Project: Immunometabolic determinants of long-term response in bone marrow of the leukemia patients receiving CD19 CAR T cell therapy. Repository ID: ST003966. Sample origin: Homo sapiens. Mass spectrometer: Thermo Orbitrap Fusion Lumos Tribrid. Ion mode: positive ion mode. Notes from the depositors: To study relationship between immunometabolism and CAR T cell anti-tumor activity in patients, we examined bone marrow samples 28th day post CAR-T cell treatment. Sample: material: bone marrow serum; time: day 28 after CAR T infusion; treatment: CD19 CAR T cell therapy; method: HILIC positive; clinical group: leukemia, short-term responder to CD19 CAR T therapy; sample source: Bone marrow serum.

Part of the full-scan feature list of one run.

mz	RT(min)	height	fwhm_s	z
479.3322	4.90	2.3e5	13	-
196.1260	4.90	1.9e5	31	-
308.2797	4.91	3.5e5	34	-
214.2529	4.91	2.4e5	36	-
310.2019	4.91	2.1e5	4	-
152.0706	4.91	2.0e5	22	-
97.0396	4.92	1.1e6	3	-
97.0760	4.92	9.6e5	4	-
156.1131	4.92	6.0e5	65	-
152.0473	4.92	2.9e5	29	-
313.1548	4.92	2.1e5	35	-
256.2999	4.93	6.3e5	33	-
242.2844	4.93	2.6e5	28	-
197.1284	4.93	1.8e5	44	-
81.0447	4.94	1.3e6	8	-
139.1229	4.94	1.2e6	49	-
370.2952	4.94	6.5e5	15	-
178.1227	4.94	1.8e5	25	-
186.2217	4.95	2.1e5	29	-
198.1489	4.95	1.7e5	6	-
203.2200	4.95	1.7e5	23	-
161.0709	4.96	1.0e6	20	-
178.2878	4.96	9.7e5	4	-
90.0549	4.96	3.2e5	27	-
217.1047	4.97	3.6e5	13	-
87.0917	4.97	2.2e5	21	-
200.2373	4.97	1.9e5	19	-
480.3448	4.98	1.9e6	23	1
102.1277	4.98	1.4e6	7	-
97.0396	4.98	1.4e6	3	-
490.9815	4.98	3.6e5	38	-
106.0862	4.98	3.3e5	45	-
140.0019	4.98	2.5e5	11	-
343.2955	4.98	2.1e5	11	-
481.3120	4.98	2.1e5	8	-
496.4187	4.98	2.0e5	5	-
468.3892	4.98	1.8e5	25	-
81.0447	5.00	1.4e6	7	-
178.2879	5.00	1.0e6	3	-
368.2795	5.00	4.6e5	16	-
127.0866	5.01	2.5e5	17	-
571.3582	5.01	2.2e5	29	-
114.0662	5.02	1.9e6	12	-
464.2830	5.02	3.4e5	14	-
74.0977	5.02	2.0e5	8	-
339.2893	5.02	1.8e5	17	-
352.3059	5.02	3.5e5	20	-
125.0709	5.03	1.1e6	7	-
701.5590	5.03	7.9e5	10	1
704.5778	5.03	6.2e5	10	-
153.1386	5.03	2.0e5	27	-
337.2736	5.03	2.0e5	14	-
550.6289	5.03	1.9e5	7	-
100.1120	5.03	1.8e5	13	-
464.3135	5.03	1.7e5	21	-
97.0760	5.04	9.8e5	28	-
290.2691	5.04	2.7e5	22	-
74.0982	5.04	2.3e5	5	-
220.1333	5.06	9.3e5	55	-
395.2063	5.06	2.3e5	42	-
575.2561	5.06	1.7e5	3	-
97.0396	5.07	1.4e6	12	-
202.2165	5.07	8.9e5	47	-
675.5431	5.07	3.8e5	6	-
550.3863	5.07	2.7e5	20	-
230.2480	5.07	2.3e5	19	-
87.0441	5.07	1.8e5	5	-
102.1277	5.08	1.4e6	10	1
261.1599	5.08	2.4e5	7	-
166.0723	5.09	1.5e6	11	-
88.0757	5.09	9.6e5	33	-
430.0651	5.09	7.1e5	16	-
224.1758	5.09	3.2e5	18	-
572.3699	5.09	2.0e5	22	-
504.3068	5.09	2.0e5	4	-
238.1915	5.09	1.9e5	30	-
784.5842	5.09	1.8e5	6	-
782.5683	5.09	1.8e5	7	-
341.3049	5.09	1.7e5	4	-
428.3734	5.10	1.6e6	4	1
568.3394	5.10	1.6e6	27	1
213.1134	5.10	3.0e5	11	-
479.2961	5.10	2.4e5	9	-
450.3575	5.10	1.8e5	4	-
83.0603	5.11	2.0e6	6	-
81.0447	5.11	1.3e6	8	-
343.2675	5.11	4.0e5	8	-
192.1747	5.11	3.6e5	20	-
219.1745	5.11	2.8e5	11	-
181.0286	5.11	1.7e5	27	-
344.2796	5.12	8.8e5	10	-
242.2228	5.12	4.9e5	17	-
496.4190	5.12	3.3e5	4	-
759.5727	5.12	2.4e5	6	-
362.1571	5.12	2.1e5	7	-
75.0997	5.13	5.9e5	32	-
548.3675	5.13	4.3e5	6	-
115.1230	5.13	2.4e5	14	-
196.1809	5.13	1.9e5	5	-
342.2639	5.14	1.8e6	8	-
131.0922	5.14	1.7e5	3	-
488.9834	5.15	8.1e5	41	1
438.2985	5.15	3.2e5	19	-
185.0766	5.15	2.7e5	12	-
547.3582	5.16	1.8e6	20	-
226.0824	5.16	3.0e5	11	-
496.4071	5.16	2.5e5	7	-
285.1023	5.16	1.8e5	5	-
566.3214	5.17	2.9e5	6	-
455.2966	5.17	1.8e5	11	-
398.3264	5.18	1.6e6	5	1
174.1026	5.18	5.7e5	7	-
130.1590	5.19	1.2e6	34	-
150.1125	5.19	4.1e5	9	-
799.6684	5.19	2.9e5	3	-
429.0722	5.20	1.3e6	43	-
785.6523	5.20	1.3e6	4	1
787.6671	5.20	6.4e5	6	1
706.5933	5.20	3.9e5	3	-
496.2731	5.20	3.6e5	4	-
299.1620	5.20	3.0e5	11	-
92.0369	5.20	2.7e5	8	-
496.3055	5.21	1.9e6	10	-
83.0603	5.21	1.9e6	4	-
543.3266	5.21	1.0e6	7	-
124.0841	5.21	8.8e5	16	-
175.0866	5.21	6.1e5	20	-
510.3906	5.21	4.5e5	8	-
111.0916	5.21	3.3e5	59	-
99.0917	5.21	3.3e5	12	-
264.1512	5.21	3.2e5	7	-
127.0502	5.21	2.4e5	32	-
300.2018	5.21	2.2e5	5	-
394.2951	5.22	7.9e5	4	-
396.3110	5.22	5.6e5	4	-
181.0286	5.22	2.6e5	6	-
508.3398	5.23	8.5e5	10	-
757.6212	5.23	6.9e5	4	1
526.2922	5.24	7.3e5	18	-
759.6363	5.24	7.1e5	5	-
358.2954	5.24	3.6e5	4	-
126.1107	5.24	3.3e5	6	-
277.1911	5.24	2.4e5	7	-
178.2906	5.25	2.0e6	6	-
372.3108	5.25	1.6e6	4	1
124.3352	5.25	3.3e5	11	-
249.1598	5.25	2.4e5	9	-
731.6045	5.26	1.7e6	4	1
478.3293	5.26	1.5e6	16	1
727.5744	5.26	5.2e5	3	-
118.0862	5.26	4.3e5	20	-
392.2793	5.26	3.8e5	3	-
528.3072	5.26	3.7e5	16	-
124.3374	5.26	2.4e5	3	-
271.0926	5.27	6.1e5	11	-
101.1073	5.27	5.8e5	18	-
578.3933	5.27	5.7e5	8	-
313.1550	5.27	3.6e5	6	-
221.0922	5.28	3.6e5	10	-
725.5570	5.28	3.4e5	4	-
78.1762	5.28	3.2e5	2	-
78.1748	5.29	5.9e5	4	-
77.9509	5.29	3.7e5	3	-
178.2873	5.30	2.0e6	7	-
378.1697	5.30	2.2e5	2	-
95.0856	5.30	2.1e5	5	-
527.2955	5.30	2.1e5	6	-
116.0706	5.30	1.9e5	7	-
108.0556	5.31	1.8e6	6	-
689.5589	5.31	1.5e6	4	1
330.2639	5.31	3.9e5	7	-
343.2952	5.31	2.6e5	9	-
145.0761	5.31	2.0e5	9	-
335.2792	5.32	3.4e5	8	-
504.3073	5.32	3.1e5	8	-
265.1553	5.32	2.6e5	3	-
274.2742	5.32	2.3e5	8	-
180.1496	5.32	2.1e5	5	-
502.2924	5.32	1.3e6	14	1
673.5273	5.32	1.3e6	4	1
414.2703	5.32	3.2e5	16	-
578.2542	5.32	2.7e5	2	-
341.3047	5.32	2.3e5	6	-
427.1670	5.32	2.3e5	8	-
146.9803	5.32	2.3e5	6	-
191.1544	5.32	2.2e5	9	-
127.0866	5.32	2.2e5	6	-
148.0968	5.32	2.2e5	2	-
125.1073	5.33	1.4e6	10	-
120.0808	5.33	1.2e6	27	-
356.2795	5.33	1.1e6	4	-
248.1701	5.33	8.5e5	16	-
366.2634	5.33	3.4e5	3	-
113.1073	5.33	2.6e5	5	-
222.1126	5.33	2.1e5	6	-
224.1757	5.33	2.1e5	3	-
106.0862	5.33	1.9e5	4	-
480.3084	5.34	1.4e6	12	-
312.1304	5.34	4.3e5	8	-
187.0978	5.34	3.7e5	9	-
91.0542	5.34	2.7e5	7	-
457.3043	5.34	2.6e5	5	-
352.3207	5.34	2.3e5	4	-
305.2689	5.34	2.1e5	8	-
262.1438	5.34	2.0e5	5	-
178.1227	5.34	1.8e5	7	-
280.1366	5.34	1.8e5	4	-
169.0608	5.35	6.9e5	9	-
129.1022	5.35	5.5e5	25	-
647.5119	5.35	4.1e5	3	-
302.1963	5.35	3.3e5	4	-
158.1288	5.35	2.4e5	14	-
230.1400	5.35	2.2e5	4	-
262.1917	5.35	1.9e5	6	-
113.0458	5.35	1.9e5	5	-
322.2955	5.35	1.9e5	5	-
225.1349	5.35	1.8e5	6	-
506.3600	5.36	1.1e6	3	1
141.0659	5.36	4.9e5	14	-
312.2171	5.36	4.2e5	9	-
177.1387	5.36	3.6e5	10	-
150.1125	5.36	2.9e5	6	-
180.0881	5.36	2.5e5	6	-
205.1004	5.36	2.4e5	9	-
163.0502	5.36	1.9e5	6	-
80.0494	5.36	1.7e5	7	-
340.2482	5.37	9.8e5	4	1
494.3601	5.37	5.9e5	3	-
217.1046	5.37	2.4e5	4	-
412.3062	5.37	2.1e5	5	-
280.1544	5.37	1.9e5	5	-
149.0711	5.37	1.7e5	2	-
454.2928	5.38	2.1e6	11	1
130.1590	5.38	5.1e5	5	-
199.0012	5.38	4.3e5	58	-
196.1445	5.38	4.0e5	31	-
130.0651	5.38	3.0e5	7	-
479.2961	5.39	5.9e5	13	-
210.1601	5.39	3.9e5	17	-
481.3122	5.39	3.3e5	9	-
166.0723	5.39	2.2e5	5	-
267.2067	5.39	1.9e5	6	-
158.1539	5.40	1.4e6	9	-
115.0866	5.40	2.8e5	6	-
181.0286	5.40	2.6e5	6	-
444.3799	5.40	2.5e5	7	-
208.1332	5.40	2.0e5	4	-
118.1226	5.41	5.4e5	16	-
82.0525	5.41	3.9e5	16	-
98.9841	5.42	1.4e6	6	-
124.9998	5.42	1.3e6	5	-
572.3699	5.42	1.1e6	3	1
552.4017	5.42	6.4e5	2	-
550.3863	5.43	1.5e6	3	1
328.2484	5.43	9.0e5	6	-
538.3862	5.43	5.3e5	3	-
196.1807	5.43	2.8e5	10	-
536.3714	5.44	6.1e5	3	-
566.3211	5.45	5.7e5	6	-
140.0019	5.45	4.3e5	11	-
131.0948	5.46	5.2e5	3	-
130.5907	5.47	4.8e5	2	-
508.3400	5.49	2.0e6	4	-
510.3908	5.49	1.7e6	4	-
171.1492	5.49	6.6e5	8	-
534.2955	5.50	9.7e5	5	-
126.1364	5.50	9.6e5	24	-
124.3352	5.51	9.3e5	3	-
219.0570	5.51	8.0e5	40	-
552.3774	5.52	6.6e5	5	-
492.3085	5.53	8.8e5	2	-
100.0505	5.53	5.7e5	2	-
339.2894	5.53	5.4e5	2	-
159.0764	5.54	2.1e6	7	-
278.1387	5.54	8.8e5	15	-
312.2172	5.54	7.3e5	4	-
129.1022	5.54	5.9e5	5	-
356.2279	5.54	3.5e5	6	-
238.1439	5.54	3.0e5	12	-
190.0975	5.54	2.9e5	5	-
114.0913	5.54	2.2e5	14	-
352.3058	5.54	2.0e5	24	-
187.0978	5.54	1.9e5	9	-
337.2738	5.54	1.1e6	2	-
81.0447	5.54	8.5e5	3	-
305.1974	5.54	7.4e5	5	1
80.1309	5.54	5.5e5	5	-
530.3228	5.54	5.5e5	2	-
139.1230	5.54	5.0e5	16	-
169.0608	5.54	4.8e5	7	-
94.1356	5.54	4.6e5	4	-
239.1490	5.54	3.4e5	25	-
298.1147	5.54	3.3e5	4	-
202.2165	5.54	3.2e5	16	-
116.1069	5.54	3.2e5	13	-
294.1339	5.54	3.2e5	15	-
358.2588	5.54	3.0e5	5	-
480.3439	5.54	2.9e5	3	-
108.0556	5.54	2.7e5	4	-
175.0866	5.54	2.7e5	12	-
166.0723	5.54	2.1e5	3	-
115.1230	5.54	2.0e5	9	-
484.2540	5.54	1.9e5	14	-
125.0709	5.54	1.9e5	11	-
296.1494	5.54	1.9e5	5	-
162.0661	5.54	1.8e5	10	-
122.0713	5.54	1.8e5	3	-
262.1438	5.54	1.7e5	3	-
313.2739	5.55	9.7e5	3	-
101.1073	5.55	6.7e5	11	-
202.1801	5.55	5.6e5	14	-
412.3057	5.55	4.5e5	2	-
118.0651	5.55	2.9e5	10	-
87.0916	5.55	2.8e5	14	-
141.0659	5.55	2.2e5	5	-
91.0542	5.55	2.1e5	16	-
194.1175	5.55	1.9e5	12	-
226.1803	5.55	1.9e5	15	-
112.0757	5.55	1.8e5	15	-
721.5067	5.55	1.8e5	9	1
158.1539	5.56	1.4e6	4	1
83.0603	5.56	1.3e6	2	1
97.0760	5.56	6.0e5	15	-
625.5188	5.56	2.4e5	2	-
90.0549	5.56	1.8e5	14	-
339.2011	5.56	1.8e5	7	-
599.5029	5.57	1.1e6	2	1
248.1476	5.57	9.8e5	5	-
341.3049	5.57	8.5e5	3	-
156.1131	5.57	7.6e5	10	1
388.3055	5.57	7.4e5	3	-
361.2739	5.57	6.0e5	3	-
300.2171	5.57	3.1e5	6	-
220.1334	5.57	3.1e5	14	-
524.2747	5.57	3.1e5	2	1
445.1774	5.57	3.1e5	14	-
464.3132	5.57	2.9e5	2	-
144.0808	5.57	2.1e5	4	-
92.0369	5.57	1.9e5	28	-
339.2893	5.58	8.9e5	2	-
603.5343	5.58	8.2e5	3	1
532.2513	5.58	6.0e5	15	1
601.5180	5.58	4.6e5	2	-
149.0961	5.58	3.5e5	16	-
111.0916	5.58	3.2e5	15	-
312.1149	5.58	1.9e5	16	-
160.0797	5.58	1.7e5	7	-
500.2760	5.59	1.5e6	3	1
130.0650	5.59	7.5e5	2	-
386.2901	5.59	5.2e5	2	1
228.0198	5.59	2.7e5	17	-
468.3454	5.59	2.4e5	5	-
157.1335	5.59	2.2e5	9	-
490.2797	5.59	1.8e5	13	-
336.1919	5.59	1.7e5	15	-
83.0603	5.60	1.1e6	6	-
337.2738	5.60	9.9e5	2	1
400.2541	5.60	4.9e5	9	1
300.2781	5.60	4.6e5	3	2
377.1664	5.60	4.3e5	15	-
577.5184	5.60	4.2e5	3	1
460.2817	5.60	3.3e5	2	-
466.3288	5.60	2.9e5	2	-
313.2738	5.61	1.3e6	2	1
476.2753	5.61	1.2e6	2	1
540.3656	5.61	1.2e6	2	-
575.5032	5.61	8.2e5	3	1
436.2822	5.61	5.7e5	2	-
581.2393	5.61	4.3e5	4	-
444.3795	5.61	3.3e5	14	-
295.1753	5.61	2.1e5	6	-
283.1077	5.61	2.0e5	4	-
229.0038	5.61	1.9e5	17	-
510.3180	5.61	1.7e5	3	-
317.1572	5.62	4.5e5	5	1
87.0553	5.62	3.1e5	13	-
549.4872	5.62	2.7e5	2	1
460.2035	5.62	2.4e5	15	1
218.0924	5.62	2.2e5	17	-
308.2797	5.62	1.7e5	23	-
452.2770	5.63	1.0e6	3	1
252.0197	5.63	7.2e5	18	1
105.0658	5.63	5.8e5	13	-
440.3135	5.63	4.0e5	2	-
241.1283	5.63	3.2e5	14	-
479.2287	5.64	3.6e5	5	-
88.0505	5.64	3.2e5	11	-
538.3501	5.64	2.1e5	4	-
218.0482	5.65	1.5e6	5	1
87.0997	5.65	8.8e5	2	-
221.0922	5.65	4.8e5	23	-
210.9931	5.65	4.2e5	21	-
444.2803	5.65	3.3e5	7	1
121.0647	5.65	3.0e5	5	-
271.0926	5.65	2.7e5	7	-
267.2067	5.65	2.5e5	14	-
152.0473	5.65	2.4e5	15	-
86.0978	5.65	2.1e5	3	-
201.0216	5.65	1.9e5	5	-
263.1102	5.66	6.0e5	12	1
